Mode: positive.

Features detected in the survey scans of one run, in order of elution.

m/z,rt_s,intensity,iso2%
165.991,701,1.2e1,-
412.223,701,1.0e1,-
110.523,701,7.1e0,-
102.097,702,1.5e1,-
158.004,703,1.2e1,-
125.975,703,7.1e0,-
213.889,703,5.2e0,-
149.955,704,4.7e0,-
139.995,704,4.3e1,-
113.021,704,2.1e1,-
112.965,705,1.2e1,-
489.257,706,1.1e1,-
100.964,706,7.1e0,-
109.526,706,6.1e0,-
137.972,708,9.1e0,-
149.958,709,7.6e0,-
114.973,709,7.1e0,-
110.525,709,6.1e0,-
102.035,709,5.1e0,-
102.507,709,5.1e0,-
223.999,710,1.8e1,-
182.982,711,3.6e1,-
138.996,711,8.1e0,-
112.962,712,8.1e0,-
125.967,712,7.9e0,-
102.128,712,5.7e0,-
165.988,713,1.8e1,-
108.969,713,6.9e0,-
542.419,713,9.5e0,-
471.268,713,5.1e0,-
149.022,713,4.1e0,-
241.889,714,2.0e1,-
616.473,714,9.8e0,-
111.524,714,3.3e1,-
101.009,714,7.9e0,-
499.407,714,6.1e0,-
241.896,715,1.9e1,-
138.983,715,1.1e1,-
124.971,715,5.1e0,-
313.246,716,3.7e1,-
143.965,716,3.5e1,-
158.969,716,3.2e1,-
467.361,716,1.7e1,-
279.249,716,8.1e0,-
445.330,716,4.1e1,-
184.991,716,3.6e1,-
102.095,716,1.3e1,-
499.407,716,6.1e0,-
352.312,717,1.4e1,-
101.512,717,9.1e0,-
423.340,717,3.0e1,-
402.306,717,2.3e1,-
468.386,717,1.6e1,-
454.390,718,2.8e1,-
127.977,718,6.1e0,-
186.973,718,3.1e1,-
397.336,718,1.6e1,-
101.076,718,1.5e1,-
507.272,718,7.1e0,-
107.072,719,5.1e0,-
381.350,719,1.6e1,-
367.339,719,1.6e1,-
114.023,719,8.1e0,-
102.132,719,6.1e0,-
101.013,719,6.1e0,-
239.900,719,5.1e0,-
130.976,720,2.0e1,-
185.993,720,1.0e1,-
112.965,720,8.7e0,-
100.015,720,1.3e1,-
145.955,721,1.9e1,-
113.018,721,1.7e1,-
201.016,721,1.3e1,-
415.306,722,2.7e1,-
282.912,722,9.1e0,-
327.268,722,8.1e0,-
110.518,722,5.1e0,-
393.327,722,1.4e1,-
147.967,722,4.1e0,-
440.370,723,4.5e1,-
137.976,723,1.3e1,-
158.964,724,2.5e1,-
101.011,724,7.1e0,-
112.959,724,6.9e0,-
102.509,724,5.8e0,-
130.971,724,1.2e1,-
161.972,724,5.4e0,-
115.968,725,2.5e1,-
155.970,725,5.6e0,-
498.388,725,2.8e1,-
258.906,725,1.0e1,-
124.960,725,8.1e0,-
433.239,725,6.1e0,-
184.989,726,3.8e1,-
424.367,726,3.2e1,-
112.521,726,2.2e1,-
223.991,726,1.6e1,-
445.326,727,3.4e1,-
528.430,727,2.7e1,-
277.188,727,2.0e1,-
102.130,727,4.7e0,-
158.969,727,3.7e1,-
366.333,727,3.5e1,-
533.370,727,1.1e1,-
493.335,727,6.1e0,-
416.335,728,9.1e0,-
102.035,728,5.4e0,-
158.972,728,3.2e1,-
402.300,728,1.5e1,-
114.016,728,6.1e0,-
523.368,729,1.3e1,-
445.312,729,3.0e1,-
113.020,729,2.3e1,-
437.356,730,1.0e1,-
124.966,730,8.1e0,-
380.335,730,3.7e1,-
468.393,730,1.5e1,-
485.387,730,1.3e1,-
138.976,730,9.4e0,-
108.962,730,6.1e0,-
415.321,731,2.3e1,-
112.522,731,2.0e1,-
102.093,731,1.0e1,-
410.363,731,3.1e1,-
137.969,731,1.5e1,-
379.317,732,3.4e1,-
102.098,732,1.4e1,-
101.014,732,9.1e0,-
153.955,732,8.6e0,-
111.527,732,3.6e1,-
352.317,732,1.0e1,-
100.016,733,1.4e1,-
149.039,733,4.1e0,-
240.894,733,4.1e0,-
497.353,734,2.8e1,-
243.897,734,2.2e1,-
128.955,734,2.2e1,-
130.968,734,1.4e1,-
101.079,734,1.0e1,-
102.510,734,7.1e0,-
416.313,734,6.1e0,-
102.026,734,5.1e0,-
114.968,734,5.1e0,-
522.351,735,2.4e1,-
138.973,735,8.1e0,-
101.512,736,1.0e1,-
195.999,736,8.1e0,-
277.197,736,1.7e1,-
101.974,736,8.1e0,-
151.951,736,5.1e0,-
155.005,737,2.1e1,-
350.333,737,9.1e0,-
156.000,737,4.1e0,-
110.022,737,4.3e1,-
305.270,737,8.5e0,-
101.016,737,7.1e0,-
142.995,738,1.6e1,-
186.978,739,2.6e1,-
114.020,739,9.1e0,-
556.461,739,7.1e0,-
163.997,739,6.1e0,-
184.993,739,4.2e1,-
144.996,739,8.1e0,-
112.967,740,9.4e0,-
151.976,740,7.4e0,-
241.898,740,2.3e1,-
393.324,740,9.1e0,-
128.960,741,2.0e1,-
245.896,741,6.7e0,-
100.013,741,1.6e1,-
415.311,741,1.5e1,-
158.009,741,6.1e0,-
178.991,742,6.1e0,-
201.017,743,1.5e1,-
274.874,744,5.1e0,-
184.995,744,4.4e1,-
241.894,745,2.4e1,-
141.001,746,3.3e1,-
125.970,746,1.1e1,-
112.519,746,2.6e1,-
468.387,746,7.1e0,-
112.962,746,5.8e0,-
101.077,747,1.1e1,-
101.512,747,1.1e1,-
130.971,747,1.1e1,-
102.514,747,5.1e0,-
186.988,747,2.7e1,-
256.922,747,1.0e1,-
146.983,747,5.9e0,-
108.971,747,5.9e0,-
522.360,748,4.2e1,-
114.015,748,5.1e0,-
169.982,749,6.1e0,-
111.523,749,3.7e1,-
128.961,749,1.7e1,-
185.991,749,9.1e0,-
182.198,749,6.1e0,-
149.029,750,2.4e1,-
108.026,750,6.1e0,-
101.009,750,1.2e1,-
